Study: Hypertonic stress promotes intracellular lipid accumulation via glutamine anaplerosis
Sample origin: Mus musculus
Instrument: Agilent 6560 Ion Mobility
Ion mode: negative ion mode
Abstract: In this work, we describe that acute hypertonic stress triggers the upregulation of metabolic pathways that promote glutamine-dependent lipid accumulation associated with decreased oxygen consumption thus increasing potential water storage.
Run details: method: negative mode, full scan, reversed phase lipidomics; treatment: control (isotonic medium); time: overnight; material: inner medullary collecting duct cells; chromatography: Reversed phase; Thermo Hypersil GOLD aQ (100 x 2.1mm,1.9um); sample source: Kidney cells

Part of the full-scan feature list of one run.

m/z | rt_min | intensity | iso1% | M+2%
845.518 | 11.76 | 2.1e4 | 55 | -
893.553 | 11.76 | 1.6e4 | 64 | -
563.469 | 11.76 | 1.6e4 | - | -
369.005 | 11.76 | 1.2e4 | - | -
533.023 | 11.76 | 1.1e4 | - | -
463.017 | 11.76 | 1.1e4 | - | -
264.995 | 11.76 | 1.1e4 | - | -
411.012 | 11.76 | 1.1e4 | - | -
703.040 | 11.76 | 9.6e3 | - | -
695.035 | 11.76 | 9.4e3 | - | -
765.044 | 11.76 | 9.3e3 | - | -
843.051 | 11.76 | 8.7e3 | - | -
267.000 | 11.76 | 8.5e3 | - | -
917.057 | 11.76 | 8.5e3 | - | -
889.055 | 11.76 | 8.0e3 | - | -
853.675 | 11.76 | 7.9e3 | - | -
1019.065 | 11.76 | 7.6e3 | - | -
877.055 | 11.76 | 7.5e3 | - | -
269.001 | 11.78 | 1.4e4 | - | -
497.020 | 11.78 | 1.2e4 | - | -
435.013 | 11.78 | 1.2e4 | - | -
792.534 | 11.78 | 1.1e4 | - | -
659.034 | 11.78 | 1.1e4 | - | -
597.028 | 11.78 | 1.1e4 | - | -
809.530 | 11.78 | 1.1e4 | - | -
593.030 | 11.78 | 1.1e4 | - | -
495.020 | 11.78 | 1.1e4 | - | -
697.038 | 11.78 | 1.1e4 | - | -
479.019 | 11.78 | 1.1e4 | - | -
305.003 | 11.78 | 1.1e4 | - | -
485.018 | 11.78 | 1.0e4 | - | -
660.460 | 11.78 | 9.7e3 | - | -
669.035 | 11.78 | 9.6e3 | - | -
809.048 | 11.78 | 9.4e3 | - | -
303.001 | 11.78 | 9.2e3 | - | -
369.034 | 11.78 | 7.9e3 | - | -
447.017 | 11.80 | 1.2e4 | - | -
242.991 | 11.80 | 1.1e4 | - | -
601.030 | 11.80 | 1.1e4 | - | -
263.001 | 11.80 | 1.1e4 | - | -
733.042 | 11.80 | 1.0e4 | - | -
581.024 | 11.80 | 1.0e4 | - | -
599.028 | 11.80 | 9.8e3 | - | -
711.039 | 11.80 | 9.8e3 | - | -
244.996 | 11.80 | 9.2e3 | - | -
839.050 | 11.80 | 9.0e3 | - | -
879.053 | 11.80 | 8.9e3 | - | -
873.052 | 11.80 | 8.3e3 | - | -
893.055 | 11.80 | 8.1e3 | - | -
971.061 | 11.80 | 7.8e3 | - | -
770.511 | 11.81 | 1.5e4 | - | -
339.007 | 11.81 | 1.4e4 | - | -
433.014 | 11.81 | 1.3e4 | - | -
437.016 | 11.81 | 1.2e4 | - | -
515.020 | 11.81 | 1.2e4 | - | -
230.987 | 11.81 | 1.2e4 | - | -
371.009 | 11.81 | 1.2e4 | - | -
693.038 | 11.81 | 1.1e4 | - | -
577.027 | 11.81 | 1.1e4 | - | -
359.004 | 11.81 | 1.1e4 | - | -
710.476 | 11.81 | 1.1e4 | - | -
675.036 | 11.81 | 1.0e4 | - | -
569.026 | 11.81 | 1.0e4 | - | -
471.017 | 11.81 | 1.0e4 | - | -
615.031 | 11.81 | 1.0e4 | - | -
555.024 | 11.81 | 1.0e4 | - | -
425.013 | 11.81 | 1.0e4 | - | -
321.007 | 11.81 | 1.0e4 | - | -
635.033 | 11.81 | 9.7e3 | - | -
589.029 | 11.81 | 9.6e3 | - | -
701.039 | 11.81 | 9.6e3 | - | -
755.043 | 11.81 | 9.5e3 | - | -
218.988 | 11.81 | 9.3e3 | - | -
857.052 | 11.81 | 8.3e3 | - | -
865.053 | 11.81 | 8.2e3 | - | -
1194.922 | 11.81 | 8.0e3 | - | -
875.054 | 11.81 | 7.9e3 | - | -
219.004 | 11.81 | 7.9e3 | - | -
941.060 | 11.81 | 7.8e3 | - | -
309.001 | 11.83 | 1.5e4 | - | -
351.007 | 11.83 | 1.4e4 | - | -
323.008 | 11.83 | 1.4e4 | - | -
357.004 | 11.83 | 1.3e4 | - | -
868.539 | 11.83 | 1.2e4 | - | -
363.008 | 11.83 | 1.2e4 | - | -
817.525 | 11.83 | 1.1e4 | - | -
531.019 | 11.83 | 1.1e4 | - | -
643.034 | 11.83 | 1.1e4 | - | -
375.005 | 11.83 | 1.1e4 | - | -
629.031 | 11.83 | 1.1e4 | - | -
665.035 | 11.83 | 1.1e4 | - | -
335.004 | 11.83 | 1.0e4 | - | -
337.006 | 11.83 | 1.0e4 | - | -
671.037 | 11.83 | 9.7e3 | - | -
407.010 | 11.83 | 9.7e3 | - | -
241.005 | 11.83 | 9.7e3 | - | -
273.015 | 11.83 | 9.6e3 | - | -
457.016 | 11.83 | 9.5e3 | - | -
734.490 | 11.83 | 9.2e3 | - | -
295.002 | 11.83 | 9.1e3 | - | -
785.046 | 11.83 | 9.0e3 | - | -
699.039 | 11.83 | 8.8e3 | - | -
861.052 | 11.83 | 8.8e3 | - | -
813.049 | 11.83 | 8.8e3 | - | -
272.997 | 11.83 | 8.8e3 | - | -
209.003 | 11.83 | 8.5e3 | - | -
903.056 | 11.83 | 8.3e3 | - | -
267.005 | 11.83 | 7.7e3 | - | -
317.160 | 11.83 | 7.7e3 | - | -
313.078 | 11.85 | 1.3e4 | - | -
165.040 | 11.85 | 1.3e4 | - | -
413.012 | 11.85 | 1.2e4 | - | -
579.027 | 11.85 | 1.2e4 | - | -
421.013 | 11.85 | 1.1e4 | - | -
513.021 | 11.85 | 1.1e4 | - | -
403.012 | 11.85 | 1.1e4 | - | -
231.003 | 11.85 | 1.0e4 | - | -
239.059 | 11.85 | 1.0e4 | - | -
657.035 | 11.85 | 1.0e4 | - | -
741.040 | 11.85 | 1.0e4 | - | -
681.035 | 11.85 | 9.8e3 | - | -
715.040 | 11.85 | 9.7e3 | - | -
631.030 | 11.85 | 9.3e3 | - | -
713.039 | 11.85 | 9.1e3 | - | -
235.000 | 11.85 | 8.3e3 | - | -
261.001 | 11.85 | 7.6e3 | - | -
933.058 | 11.85 | 7.6e3 | - | -
445.015 | 11.86 | 1.1e4 | - | -
725.041 | 11.86 | 1.0e4 | - | -
603.029 | 11.86 | 1.0e4 | - | -
224.998 | 11.86 | 1.0e4 | - | -
739.041 | 11.86 | 9.4e3 | - | -
251.002 | 11.86 | 9.3e3 | - | -
327.003 | 11.86 | 9.2e3 | - | -
829.051 | 11.86 | 9.0e3 | - | -
727.039 | 11.86 | 8.9e3 | - | -
216.990 | 11.86 | 8.9e3 | - | -
817.050 | 11.86 | 8.9e3 | - | -
831.051 | 11.86 | 8.6e3 | - | -
853.051 | 11.86 | 8.3e3 | - | -
838.562 | 11.88 | 2.1e4 | 56 | -
839.505 | 11.88 | 1.7e4 | 60 | -
286.999 | 11.88 | 1.2e4 | - | -
355.010 | 11.88 | 1.2e4 | - | -
297.001 | 11.88 | 1.2e4 | - | -
545.024 | 11.88 | 1.1e4 | - | -
647.034 | 11.88 | 9.8e3 | - | -
283.003 | 11.88 | 9.8e3 | - | -
801.047 | 11.88 | 9.7e3 | - | -
795.046 | 11.88 | 8.6e3 | - | -
841.050 | 11.88 | 8.4e3 | - | -
605.550 | 11.88 | 7.9e3 | - | -
963.062 | 11.88 | 7.8e3 | - | -
537.022 | 11.90 | 1.1e4 | - | -
543.026 | 11.90 | 1.1e4 | - | -
673.036 | 11.90 | 9.9e3 | - | -
304.998 | 11.90 | 9.6e3 | - | -
575.026 | 11.90 | 9.1e3 | - | -
266.999 | 11.90 | 8.8e3 | - | -
608.569 | 11.90 | 8.5e3 | - | -
821.049 | 11.90 | 8.3e3 | - | -
883.053 | 11.90 | 7.9e3 | - | -
937.058 | 11.90 | 7.9e3 | - | -
222.999 | 11.90 | 7.6e3 | - | -
307.003 | 11.91 | 1.3e4 | - | -
487.019 | 11.91 | 1.2e4 | - | -
605.030 | 11.91 | 1.0e4 | - | -
617.031 | 11.91 | 9.7e3 | - | -
849.051 | 11.91 | 9.5e3 | - | -
819.048 | 11.91 | 9.0e3 | - | -
541.025 | 11.93 | 1.1e4 | - | -
807.047 | 11.93 | 9.6e3 | - | -
881.054 | 11.93 | 8.5e3 | - | -
620.570 | 11.93 | 8.4e3 | - | -
927.059 | 11.93 | 7.6e3 | - | -
1577.081 | 11.95 | 1.1e4 | 93 | -
661.034 | 11.95 | 1.0e4 | - | -
1601.086 | 11.95 | 8.9e3 | - | -
859.052 | 11.95 | 8.8e3 | - | -
918.546 | 11.96 | 2.2e4 | 56 | -
563.539 | 11.96 | 2.1e4 | 41 | -
1634.116 | 11.96 | 1.8e4 | 94 | 51
1658.125 | 11.96 | 1.3e4 | 71 | 65
644.466 | 11.96 | 8.7e3 | - | -
1603.095 | 11.98 | 1.2e4 | 88 | 77
242.987 | 11.98 | 9.4e3 | - | -
593.408 | 12.00 | 1.3e4 | - | -
821.525 | 12.00 | 1.1e4 | - | -
836.536 | 12.00 | 1.1e4 | - | -
778.556 | 12.00 | 8.3e3 | - | -
965.061 | 12.00 | 7.5e3 | - | -
700.492 | 12.01 | 1.7e4 | 45 | -
944.562 | 12.01 | 1.1e4 | - | -
651.589 | 12.01 | 1.0e4 | - | -
869.052 | 12.01 | 7.9e3 | - | -
489.271 | 12.01 | 7.7e3 | - | -
693.036 | 12.03 | 8.9e3 | - | -
369.301 | 12.03 | 7.6e3 | - | -
841.521 | 12.05 | 2.0e4 | - | -
891.054 | 12.05 | 7.7e3 | - | -
895.568 | 12.06 | 2.2e4 | - | -
508.476 | 12.06 | 1.5e4 | - | -
735.042 | 12.06 | 1.0e4 | - | -
1606.107 | 12.06 | 9.5e3 | 73 | -
409.011 | 12.06 | 9.0e3 | - | -
937.543 | 12.08 | 9.5e3 | - | -
849.561 | 12.08 | 8.8e3 | - | -
871.052 | 12.08 | 7.9e3 | - | -
1529.079 | 12.08 | 7.9e3 | - | -
857.518 | 12.08 | 7.6e3 | - | -
534.489 | 12.11 | 1.9e4 | 56 | -
1504.071 | 12.11 | 1.6e4 | 84 | 49
1546.101 | 12.11 | 8.5e3 | 92 | 93
1601.085 | 12.13 | 2.1e4 | 89 | -
1496.088 | 12.13 | 2.1e4 | 83 | 44
1530.079 | 12.13 | 1.7e4 | 91 | 56
1611.104 | 12.13 | 1.5e4 | 92 | 56
659.465 | 12.13 | 1.2e4 | - | -
768.541 | 12.13 | 9.0e3 | - | -
1481.088 | 12.15 | 2.0e4 | - | -
1541.098 | 12.15 | 1.1e4 | 83 | -
1627.101 | 12.15 | 8.3e3 | 83 | -
807.527 | 12.15 | 8.2e3 | - | -
909.056 | 12.15 | 7.8e3 | - | -
670.481 | 12.16 | 1.1e4 | - | -
1488.066 | 12.16 | 1.0e4 | 133 | 108
637.575 | 12.18 | 1.6e4 | - | -
789.045 | 12.18 | 9.1e3 | - | -
387.013 | 12.18 | 8.4e3 | - | -
949.059 | 12.18 | 7.7e3 | - | -
677.607 | 12.20 | 1.8e4 | - | -
902.590 | 12.20 | 1.2e4 | 60 | -
401.006 | 12.20 | 1.1e4 | - | -
685.481 | 12.20 | 1.0e4 | - | -
230.987 | 12.20 | 9.1e3 | - | -
663.592 | 12.20 | 9.1e3 | - | -
289.008 | 12.20 | 8.9e3 | - | -
564.542 | 12.20 | 8.8e3 | - | -
907.056 | 12.20 | 8.7e3 | - | -
899.056 | 12.20 | 7.6e3 | - | -
367.006 | 12.21 | 1.0e4 | - | -
775.044 | 12.21 | 9.9e3 | - | -
577.025 | 12.21 | 9.8e3 | - | -
483.017 | 12.21 | 9.8e3 | - | -
767.045 | 12.21 | 9.7e3 | - | -
331.000 | 12.21 | 9.3e3 | - | -
511.018 | 12.21 | 9.3e3 | - | -
837.050 | 12.21 | 9.3e3 | - | -
685.038 | 12.21 | 9.3e3 | - | -
823.049 | 12.21 | 9.0e3 | - | -
587.029 | 12.21 | 8.8e3 | - | -
761.042 | 12.21 | 8.7e3 | - | -
507.018 | 12.21 | 8.7e3 | - | -
887.054 | 12.21 | 8.3e3 | - | -
573.028 | 12.21 | 8.3e3 | - | -
283.003 | 12.21 | 8.2e3 | - | -
343.005 | 12.21 | 8.2e3 | - | -
535.024 | 12.21 | 8.0e3 | - | -
231.003 | 12.21 | 8.0e3 | - | -
877.048 | 12.21 | 8.0e3 | - | -
274.998 | 12.21 | 7.9e3 | - | -
848.577 | 12.21 | 7.8e3 | - | -
1194.922 | 12.21 | 7.8e3 | - | -
822.563 | 12.23 | 1.9e4 | - | -
784.526 | 12.23 | 1.6e4 | - | -
743.041 | 12.23 | 9.6e3 | - | -
769.044 | 12.23 | 9.4e3 | - | -
565.553 | 12.23 | 9.2e3 | - | -
475.017 | 12.23 | 9.1e3 | - | -
763.042 | 12.23 | 9.0e3 | - | -
264.990 | 12.23 | 8.9e3 | - | -
745.041 | 12.23 | 8.9e3 | - | -
521.016 | 12.23 | 8.5e3 | - | -
242.990 | 12.23 | 8.4e3 | - | -
337.002 | 12.23 | 8.4e3 | - | -
503.016 | 12.23 | 7.6e3 | - | -
906.614 | 12.24 | 1.6e4 | 54 | -
365.011 | 12.24 | 9.3e3 | - | -
801.048 | 12.24 | 8.6e3 | - | -
593.550 | 12.26 | 2.1e4 | 41 | -
226.996 | 12.26 | 9.2e3 | - | -
753.041 | 12.26 | 9.1e3 | - | -
721.635 | 12.26 | 8.4e3 | - | -
1447.079 | 12.26 | 7.9e3 | - | -
672.496 | 12.26 | 7.8e3 | - | -
678.611 | 12.26 | 7.7e3 | - | -
457.018 | 12.26 | 7.6e3 | - | -
1565.065 | 12.28 | 1.7e4 | 95 | -
1641.094 | 12.28 | 1.7e4 | 96 | -
1667.109 | 12.28 | 1.5e4 | 91 | 52
635.547 | 12.28 | 1.3e4 | - | -
194.989 | 12.28 | 9.0e3 | - | -
821.542 | 12.28 | 8.6e3 | - | -
896.561 | 12.28 | 7.7e3 | - | -
798.553 | 12.28 | 7.6e3 | - | -
1608.118 | 12.29 | 2.2e4 | 99 | 68
920.562 | 12.29 | 1.5e4 | 55 | -
1634.131 | 12.29 | 1.5e4 | 101 | 61
673.485 | 12.29 | 1.4e4 | - | -
705.515 | 12.31 | 1.8e4 | 39 | -
691.507 | 12.31 | 1.3e4 | - | -
1506.085 | 12.31 | 9.2e3 | - | -
768.526 | 12.33 | 1.2e4 | - | -
1520.080 | 12.33 | 9.3e3 | 111 | -
144.992 | 12.33 | 9.1e3 | - | -
1445.049 | 12.34 | 9.6e3 | - | -
806.496 | 12.34 | 8.1e3 | - | -
662.476 | 12.36 | 1.6e4 | 40 | -
784.587 | 12.36 | 9.0e3 | - | -
699.500 | 12.36 | 8.5e3 | - | -
1547.093 | 12.38 | 1.4e4 | 85 | 44
1611.133 | 12.38 | 1.3e4 | 56 | -
731.530 | 12.38 | 1.3e4 | - | -
849.564 | 12.39 | 1.3e4 | - | -
737.536 | 12.39 | 1.2e4 | - | -
1538.108 | 12.44 | 2.1e4 | 78 | -
1522.078 | 12.44 | 2.0e4 | 95 | -
1651.080 | 12.44 | 9.4e3 | 102 | 65
1517.184 | 12.44 | 8.8e3 | - | -
1426.126 | 12.44 | 8.7e3 | 92 | -
810.578 | 12.46 | 2.2e4 | - | -
850.621 | 12.46 | 2.1e4 | 50 | -
1502.147 | 12.46 | 1.3e4 | 83 | -
1520.273 | 12.46 | 1.2e4 | 97 | 52
1633.067 | 12.48 | 2.2e4 | 99 | 65
1417.073 | 12.48 | 1.9e4 | 87 | 47
1601.067 | 12.48 | 1.1e4 | 119 | -
659.519 | 12.48 | 9.1e3 | - | -
1573.145 | 12.48 | 7.7e3 | 98 | -
698.556 | 12.49 | 2.1e4 | 44 | -
1564.118 | 12.49 | 1.5e4 | 91 | -
675.535 | 12.49 | 1.0e4 | 57 | -
1513.057 | 12.49 | 9.6e3 | 71 | -
1599.180 | 12.49 | 9.3e3 | 85 | -
848.542 | 12.49 | 9.1e3 | - | -
1583.055 | 12.49 | 7.5e3 | - | -
1494.033 | 12.51 | 2.2e4 | 93 | -
1567.086 | 12.51 | 1.8e4 | - | -
1462.028 | 12.51 | 1.5e4 | 94 | -
1475.086 | 12.51 | 1.1e4 | 143 | -
824.579 | 12.53 | 2.0e4 | - | -
1609.069 | 12.53 | 1.4e4 | 110 | -
1520.057 | 12.53 | 1.0e4 | 117 | -
1569.095 | 12.53 | 1.0e4 | - | -
798.558 | 12.54 | 1.8e4 | - | -
522.489 | 12.56 | 2.2e4 | 44 | -
721.501 | 12.56 | 1.9e4 | - | -
1271.016 | 12.56 | 1.3e4 | 73 | -
1577.078 | 12.56 | 1.1e4 | 68 | 44
585.484 | 12.56 | 1.0e4 | - | -
840.516 | 12.56 | 8.4e3 | - | -
1420.038 | 12.58 | 1.8e4 | 91 | 45
929.536 | 12.58 | 1.6e4 | 55 | -
815.505 | 12.59 | 1.9e4 | - | -
1603.096 | 12.59 | 9.0e3 | - | -
794.535 | 12.61 | 2.2e4 | 43 | -
1568.106 | 12.61 | 1.9e4 | 95 | -
661.557 | 12.61 | 1.6e4 | 52 | -
1636.089 | 12.61 | 8.1e3 | - | -
1611.091 | 12.63 | 1.2e4 | - | -
677.551 | 12.64 | 2.2e4 | 57 | -
1464.039 | 12.64 | 1.2e4 | 80 | -
649.560 | 12.64 | 1.2e4 | - | -
1524.086 | 12.64 | 1.1e4 | - | -
904.579 | 12.64 | 1.1e4 | - | -
895.569 | 12.64 | 9.0e3 | - | -
820.549 | 12.66 | 1.8e4 | - | -
726.509 | 12.66 | 1.4e4 | - | -
1646.125 | 12.66 | 1.2e4 | 64 | -
1566.116 | 12.66 | 1.1e4 | 87 | -
1622.135 | 12.66 | 9.8e3 | - | -
1489.059 | 12.66 | 9.6e3 | - | -
1456.067 | 12.66 | 9.1e3 | - | -
431.012 | 12.66 | 8.7e3 | - | -
423.011 | 12.66 | 8.4e3 | - | -
1637.101 | 12.66 | 8.3e3 | - | -
611.030 | 12.66 | 8.1e3 | - | -
413.013 | 12.66 | 8.0e3 | - | -
477.019 | 12.66 | 7.9e3 | - | -
1428.044 | 12.66 | 7.6e3 | - | -
744.539 | 12.68 | 1.6e4 | - | -
1557.110 | 12.68 | 1.3e4 | - | -
782.526 | 12.68 | 1.2e4 | - | -
313.078 | 12.68 | 1.0e4 | - | -
307.004 | 12.68 | 8.2e3 | - | -
463.017 | 12.68 | 8.2e3 | - | -
525.022 | 12.68 | 8.2e3 | - | -
689.038 | 12.68 | 8.1e3 | - | -
565.025 | 12.68 | 8.1e3 | - | -
395.007 | 12.68 | 7.9e3 | - | -
357.003 | 12.68 | 7.9e3 | - | -
699.036 | 12.68 | 7.8e3 | - | -
361.007 | 12.68 | 7.7e3 | - | -
331.001 | 12.68 | 7.5e3 | - | -
841.521 | 12.69 | 1.4e4 | 76 | -
165.040 | 12.69 | 1.4e4 | - | -
239.059 | 12.69 | 1.1e4 | - | -
745.521 | 12.69 | 8.7e3 | - | -
339.007 | 12.69 | 8.5e3 | - | -
779.046 | 12.69 | 8.3e3 | - | -
